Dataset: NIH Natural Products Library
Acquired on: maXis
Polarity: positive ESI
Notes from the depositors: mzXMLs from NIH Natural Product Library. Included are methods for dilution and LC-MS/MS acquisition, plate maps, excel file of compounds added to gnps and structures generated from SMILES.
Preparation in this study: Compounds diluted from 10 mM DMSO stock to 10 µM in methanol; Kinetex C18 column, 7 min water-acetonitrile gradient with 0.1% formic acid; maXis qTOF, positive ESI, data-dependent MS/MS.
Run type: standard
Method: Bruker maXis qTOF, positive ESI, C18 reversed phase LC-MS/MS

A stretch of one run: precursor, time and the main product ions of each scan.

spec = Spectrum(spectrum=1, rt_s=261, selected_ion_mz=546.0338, mz_values=np.array([522.1204,474.9705,449.1752,447.1570,446.3030,446.1638,414.2878,399.4506,399.0728,397.4681,387.1362,383.1912,382.1694,355.1447,355.0868,304.9842,284.2646,282.1010,267.9593,267.1515,264.1218,253.9107,249.7417,223.1037,199.1117,159.9681,133.0836,101.8977]), intensity_values=np.array([38,26,25,43,32,30,25,40,39,55,27,45,100,35,36,25,45,49,34,50,64,37,45,48,40,42,42,19]))

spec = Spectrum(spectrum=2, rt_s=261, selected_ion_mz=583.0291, mz_values=np.array([580.3476,574.8946,570.7885,526.2815,519.8044,499.5143,495.0583,460.5302,452.1461,443.0553,400.0680,323.1833,303.2076,303.1083,302.8716,301.7123,300.1001,288.0358,286.0126,282.9579,282.1349,281.1295,276.8842,224.9092,218.9380,207.0246,164.1666,102.0928]), intensity_values=np.array([30,39,54,29,39,32,45,33,30,30,34,38,27,100,43,44,30,37,30,37,41,32,35,40,39,32,36,39]))

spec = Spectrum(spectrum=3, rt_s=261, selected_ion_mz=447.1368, mz_values=np.array([445.3708,445.2868,445.2195,444.3172,427.1021,414.6693,384.4629,373.4482,370.6918,356.2096,350.0982,310.0348,298.0727,296.0215,294.0421,278.0446,278.0081,274.1818,268.0114,259.1677,247.0977,214.0272,213.1010]), intensity_values=np.array([38,61,74,47,43,53,43,51,40,26,47,53,37,25,34,43,43,39,37,32,34,29,100]))

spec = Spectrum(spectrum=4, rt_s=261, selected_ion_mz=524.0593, mz_values=np.array([486.3685,405.2318,392.8871,361.1847,360.1868,354.8736,354.6899,330.3390,323.0688,315.1547,288.1844,281.1266,273.0493,260.1307,245.1088,234.0654,223.1456,211.1428,205.1346,195.1501,185.8218,173.0744,168.1172,167.1159,166.1284,164.0366,156.9569,101.0741]), intensity_values=np.array([41,40,44,53,75,44,55,39,53,37,44,40,52,100,52,45,37,36,79,41,40,42,51,52,37,43,40,46]))

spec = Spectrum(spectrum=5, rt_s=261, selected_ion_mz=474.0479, mz_values=np.array([409.4334,390.1642,358.9796,337.0869,324.1187,323.1110,323.0151,319.1990,296.1482,281.1228,279.2140,262.0143,257.0988,250.0756,246.0382,240.0632,239.0556,235.9142,225.0495,223.9700,211.0714,211.0126,185.0521,181.0400,174.8779,135.0888,107.9666,104.0609]), intensity_values=np.array([36,100,35,46,64,62,49,38,36,42,30,29,33,37,37,34,98,31,27,43,40,42,31,44,49,57,36,35]))

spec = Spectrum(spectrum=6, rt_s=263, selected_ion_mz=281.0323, mz_values=np.array([250.0841,237.1355,222.0914,220.0716,206.0872,196.1099,190.0689,179.0838,167.0859,165.0714,161.0469,160.0794,148.0390,147.0678,147.0449,146.0607,146.0242,135.1003,134.0974,133.0524,132.0457,131.0516,120.0449,119.0740,118.0651,105.0708,104.0525,103.0537]), intensity_values=np.array([7,7,12,10,7,12,14,7,10,9,33,10,50,31,8,11,67,13,100,7,21,9,74,66,21,17,12,24]))

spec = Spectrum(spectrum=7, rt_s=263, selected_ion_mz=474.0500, mz_values=np.array([470.5140,448.0166,406.2059,391.1611,390.1434,388.8499,330.8890,324.1143,323.1141,322.8970,319.0590,298.9427,277.0829,251.0995,249.0631,245.1181,240.0676,239.0565,226.9674,211.0675,209.0742,195.0606,180.1333,173.1687,172.0078,164.9683,160.0489,135.0772]), intensity_values=np.array([10,14,11,12,16,13,11,18,97,10,14,12,11,11,12,20,20,100,18,15,15,12,13,13,16,15,12,10]))

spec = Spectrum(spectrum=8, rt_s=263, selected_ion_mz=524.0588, mz_values=np.array([503.3024,462.2487,424.1826,415.9144,399.4193,394.8225,373.0983,363.1130,361.1935,360.2326,360.1921,293.0123,258.1209,242.1142,233.1223,223.1525,212.0837,196.1546,195.1454,195.1109,193.1308,177.1063,166.0437,140.1010,139.1203,138.0590,137.0482,136.0429]), intensity_values=np.array([21,29,20,26,19,17,21,22,38,29,100,18,22,25,18,27,21,25,16,19,20,22,20,23,25,45,28,20]))

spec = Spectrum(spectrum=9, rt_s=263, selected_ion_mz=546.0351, mz_values=np.array([505.0542,477.0120,448.1767,447.1744,446.1680,432.1555,431.4690,390.2134,383.0709,382.1706,378.3488,376.0373,368.2739,356.1441,355.1415,354.1366,347.9676,341.1294,291.0532,282.1181,276.1991,268.1691,268.1254,265.0772,264.1124,258.9818,150.0772,132.0549]), intensity_values=np.array([27,32,28,34,71,32,29,39,32,100,47,31,29,63,30,37,33,30,35,27,38,38,32,27,37,32,37,44]))

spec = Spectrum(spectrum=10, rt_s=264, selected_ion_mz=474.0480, mz_values=np.array([420.2157,413.1225,391.1493,390.1548,344.9557,337.8364,331.2185,324.1141,323.1171,305.1132,292.8964,276.9868,270.9387,264.0995,256.8844,242.9386,241.1705,240.0714,240.0406,239.0545,236.1680,223.0594,222.8989,197.0224,187.1155,177.0322,149.0112,132.0777]), intensity_values=np.array([63,33,100,99,43,35,39,41,83,25,26,30,43,37,33,17,22,34,68,85,32,33,33,33,45,58,46,38]))

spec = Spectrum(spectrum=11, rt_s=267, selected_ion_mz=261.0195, mz_values=np.array([235.1352,229.0047,208.9159,204.0798,190.0343,189.0561,184.2326,176.0774,175.0748,162.0644,162.0010,161.0803,161.0550,144.8832,118.0628,107.9561]), intensity_values=np.array([19,10,40,31,50,31,50,100,45,29,26,9,32,41,50,40]))

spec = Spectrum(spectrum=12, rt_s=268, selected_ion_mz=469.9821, mz_values=np.array([455.1343,425.1339,352.1305,325.1034,312.0929,311.0897,301.1109,300.0932,299.0893,296.0714,286.0798,285.0717,284.0678,281.0381,280.0674,279.0678,270.0908,270.0444,269.0436,268.0678,267.0699,241.0534,229.0891,172.0582,163.0401,148.0510,144.0641,114.0544]), intensity_values=np.array([9,9,9,11,10,22,12,25,100,10,12,21,60,9,9,23,13,18,50,12,14,10,11,10,13,28,34,14]))
